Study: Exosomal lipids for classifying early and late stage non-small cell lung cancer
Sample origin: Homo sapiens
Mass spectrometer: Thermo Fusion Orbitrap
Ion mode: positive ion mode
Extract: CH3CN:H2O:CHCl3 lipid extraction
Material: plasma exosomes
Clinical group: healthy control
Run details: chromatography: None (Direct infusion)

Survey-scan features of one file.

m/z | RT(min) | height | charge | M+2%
441.413 | 0.87 | 2.5e4 | - | -
428.410 | 0.96 | 2.1e4 | - | -
546.367 | 1.05 | 2.8e4 | - | -
207.174 | 1.14 | 1.1e5 | - | -
1216.024 | 1.14 | 3.2e4 | - | -
683.490 | 1.23 | 2.8e4 | - | -
741.708 | 1.32 | 2.9e4 | - | -
159.065 | 1.32 | 2.5e4 | - | -
218.139 | 1.32 | 2.4e4 | - | -
185.154 | 1.32 | 2.3e4 | - | -
883.766 | 1.32 | 2.3e4 | - | -
211.169 | 1.41 | 2.4e4 | - | -
464.149 | 1.50 | 3.0e4 | - | -
187.133 | 1.50 | 2.6e4 | - | -
924.750 | 1.50 | 2.3e4 | - | -
825.694 | 1.50 | 2.3e4 | - | -
1216.371 | 1.59 | 2.1e4 | - | -
169.122 | 1.68 | 3.6e4 | - | -
173.449 | 1.77 | 9.0e4 | - | -
465.147 | 1.86 | 2.2e4 | - | -
278.135 | 1.95 | 2.3e4 | - | -
883.772 | 2.04 | 2.7e4 | - | -
647.574 | 2.04 | 2.2e4 | - | -
436.309 | 2.04 | 2.2e4 | - | -
784.585 | 2.13 | 1.1e5 | - | -
897.730 | 2.13 | 5.0e4 | - | -
357.067 | 2.22 | 2.5e4 | - | -
1215.667 | 2.30 | 5.1e4 | - | -
474.310 | 2.30 | 2.4e4 | - | -
197.154 | 2.30 | 2.3e4 | - | -
183.102 | 2.30 | 1.9e4 | - | -
151.112 | 2.39 | 4.5e4 | - | -
1215.530 | 2.48 | 9.4e4 | - | -
696.577 | 2.48 | 2.4e4 | - | -
200.173 | 2.48 | 2.2e4 | - | -
1215.578 | 2.66 | 3.1e4 | - | -
193.159 | 2.66 | 2.8e4 | - | -
574.286 | 2.66 | 2.5e4 | - | -
702.645 | 2.66 | 2.0e4 | - | -
1215.426 | 2.75 | 4.9e4 | - | -
1215.623 | 2.75 | 4.3e4 | - | -
1215.387 | 2.75 | 3.2e4 | - | -
1215.411 | 2.84 | 5.7e4 | - | -
1215.367 | 2.84 | 4.2e4 | - | -
156.138 | 2.84 | 3.6e4 | - | -
204.084 | 2.84 | 3.3e4 | - | -
165.091 | 2.84 | 3.0e4 | - | -
430.088 | 2.84 | 2.3e4 | - | -
302.269 | 2.93 | 1.1e5 | - | -
261.131 | 2.93 | 1.1e5 | - | -
217.105 | 2.93 | 8.3e4 | - | -
428.249 | 2.93 | 2.9e4 | - | -
641.627 | 2.93 | 2.8e4 | - | -
806.569 | 3.02 | 3.0e4 | - | -
173.450 | 3.11 | 9.8e4 | - | -
177.091 | 3.11 | 3.3e4 | - | -
924.750 | 3.11 | 2.4e4 | - | -
340.357 | 3.11 | 2.2e4 | - | -
448.116 | 3.11 | 2.1e4 | - | -
687.548 | 3.20 | 1.8e5 | - | -
897.730 | 3.20 | 5.7e4 | - | -
163.075 | 3.20 | 3.8e4 | - | -
604.354 | 3.20 | 3.2e4 | - | -
218.139 | 3.20 | 2.3e4 | - | -
1216.030 | 3.29 | 5.3e4 | - | -
518.336 | 3.29 | 3.6e4 | - | -
464.149 | 3.29 | 3.5e4 | - | -
918.703 | 3.29 | 3.2e4 | - | -
683.490 | 3.29 | 3.1e4 | - | -
167.107 | 3.29 | 3.0e4 | - | -
712.697 | 3.29 | 2.9e4 | - | -
835.757 | 3.29 | 2.9e4 | - | -
631.564 | 3.29 | 2.9e4 | - | -
1216.004 | 3.29 | 2.8e4 | - | -
420.319 | 3.47 | 3.5e4 | - | -
532.352 | 3.47 | 3.0e4 | - | -
741.708 | 3.47 | 2.8e4 | - | -
402.227 | 3.56 | 2.9e4 | - | -
660.598 | 3.56 | 2.8e4 | - | -
197.154 | 3.65 | 2.1e4 | - | -
352.897 | 3.74 | 3.4e4 | - | -
546.367 | 3.74 | 2.4e4 | - | -
640.603 | 3.74 | 2.4e4 | - | -
270.206 | 3.74 | 2.3e4 | - | -
850.728 | 3.74 | 2.3e4 | - | -
760.822 | 3.74 | 2.2e4 | - | -
353.209 | 3.83 | 2.9e4 | - | -
328.357 | 3.83 | 2.4e4 | - | -
246.206 | 3.92 | 2.6e4 | - | -
257.247 | 3.92 | 2.4e4 | - | -
207.102 | 4.01 | 2.5e4 | - | -
229.272 | 4.01 | 2.5e4 | - | -
1215.668 | 4.19 | 5.6e4 | - | -
250.188 | 4.19 | 3.3e4 | - | -
1215.688 | 4.28 | 4.3e4 | - | -
1215.646 | 4.37 | 8.0e4 | - | -
328.248 | 4.37 | 2.9e4 | - | -
784.585 | 4.46 | 1.2e5 | - | -
1215.622 | 4.46 | 7.5e4 | - | -
897.731 | 4.46 | 7.0e4 | - | -
